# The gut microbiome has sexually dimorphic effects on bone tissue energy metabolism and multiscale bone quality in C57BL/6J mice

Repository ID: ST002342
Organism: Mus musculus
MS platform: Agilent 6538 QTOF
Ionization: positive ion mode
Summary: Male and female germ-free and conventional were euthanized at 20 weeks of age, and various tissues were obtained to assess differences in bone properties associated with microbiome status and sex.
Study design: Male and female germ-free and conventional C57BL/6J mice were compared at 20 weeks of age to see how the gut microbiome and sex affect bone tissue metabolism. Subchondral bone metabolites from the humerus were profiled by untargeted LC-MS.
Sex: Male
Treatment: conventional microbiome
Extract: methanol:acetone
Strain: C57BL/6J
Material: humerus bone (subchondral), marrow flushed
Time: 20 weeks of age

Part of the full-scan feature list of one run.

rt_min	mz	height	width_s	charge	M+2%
11.06	126.961	2.9e3	30	-	-
11.06	113.939	2.3e3	34	-	-
11.06	295.188	1.4e3	45	-	-
11.09	150.123	2.8e3	114	-	-
11.09	124.210	7.4e2	10	-	-
11.11	185.095	2.0e3	7	-	-
11.11	158.972	1.1e3	12	-	-
11.11	175.118	8.0e2	11	-	-
11.13	200.852	1.7e3	142	-	-
11.13	301.140	1.5e3	14	-	-
11.13	139.117	1.2e3	19	-	-
11.13	158.976	8.4e2	11	-	-
11.15	215.124	1.1e3	14	-	-
11.15	236.851	1.0e3	12	-	-
11.18	226.152	1.6e3	20	-	-
11.18	170.087	1.0e3	7	-	-
11.18	133.072	9.2e2	10	-	-
11.18	318.871	8.7e2	20	-	-
11.20	148.110	2.3e3	41	-	-
11.20	120.078	1.5e3	30	-	-
11.22	213.886	2.0e3	64	-	-
11.22	132.099	1.4e3	31	-	-
11.22	437.190	1.1e3	11	-	-
11.24	112.939	1.2e3	14	-	-
11.27	172.861	2.2e3	14	-	-
11.27	102.937	1.5e3	48	-	-
11.27	100.074	1.1e3	16	-	-
11.29	120.964	3.4e3	35	-	-
11.29	128.956	2.0e3	16	-	-
11.29	285.271	1.7e3	25	-	-
11.29	161.977	1.5e3	45	-	-
11.29	267.113	1.1e3	19	-	-
11.29	124.163	1.0e3	7	-	-
11.31	113.939	1.9e3	14	-	-
11.33	256.902	1.4e3	59	-	-
11.33	193.159	1.2e3	15	-	-
11.33	110.974	1.1e3	8	-	-
11.33	100.942	1.0e3	14	-	-
11.36	109.073	1.5e3	25	-	-
11.38	114.088	1.5e3	27	-	-
11.38	121.086	1.4e3	45	-	-
11.40	231.905	3.6e3	42	-	-
11.40	220.932	1.7e3	42	-	-
11.40	194.932	1.6e3	63	-	-
11.40	172.856	1.3e3	46	-	-
11.43	217.097	3.4e3	7	-	-
11.43	226.152	1.5e3	20	-	-
11.43	324.886	7.1e2	15	-	-
11.45	301.134	1.4e3	37	-	-
11.45	198.121	1.1e3	15	-	-
11.45	102.007	8.5e2	11	-	-
11.47	102.053	1.0e3	7	-	-
11.49	100.932	1.6e3	11	-	-
11.49	158.972	1.2e3	16	-	-
11.52	164.925	2.2e3	158	-	-
11.52	126.997	1.5e3	46	-	-
11.52	132.099	1.4e3	11	-	-
11.52	220.927	1.1e3	12	-	-
11.52	245.106	9.2e2	11	-	-
11.52	272.873	8.9e2	12	-	-
11.54	248.893	2.2e3	65	-	-
11.54	204.884	1.9e3	53	-	-
11.56	217.103	3.9e3	8	-	-
11.56	132.899	1.4e3	23	-	-
11.56	1559.927	1.1e3	16	-	-
11.58	126.965	2.3e3	11	-	-
11.58	166.128	2.0e3	49	-	-
11.58	381.291	9.1e2	19	-	-
11.61	120.964	3.2e3	15	-	-
11.61	118.907	1.7e3	11	-	-
11.61	243.936	1.5e3	59	-	-
11.61	141.933	1.4e3	35	-	-
11.61	124.163	9.4e2	12	-	-
11.63	111.943	2.7e3	11	-	-
11.63	262.918	2.1e3	147	-	-
11.65	158.959	1.8e3	53	-	-
11.65	113.935	1.5e3	11	-	-
11.65	158.946	1.3e3	14	-	-
11.65	289.119	1.1e3	15	-	-
11.65	221.874	1.0e3	15	-	-
11.65	297.164	9.7e2	41	-	-
11.68	305.154	1.8e3	7	-	-
11.68	220.875	1.8e3	11	-	-
11.68	175.118	1.1e3	26	-	-
11.68	1243.954	8.7e2	34	-	-
11.70	217.097	4.4e3	12	-	-
11.70	141.957	2.6e3	14	-	-
11.70	1259.944	1.5e3	11	-	-
11.70	128.948	1.5e3	18	-	-
11.70	353.263	1.4e3	72	-	-
11.70	215.119	1.3e3	25	-	-
11.70	112.939	9.3e2	11	-	-
11.72	126.961	2.4e3	20	-	-
11.74	113.939	1.7e3	22	-	-
11.74	121.086	1.4e3	15	-	-
11.74	193.923	1.3e3	20	-	-
11.77	285.276	1.8e3	30	-	-
11.77	204.889	1.4e3	11	-	-
11.77	305.239	7.8e2	7	-	-
11.77	124.299	6.5e2	15	-	-
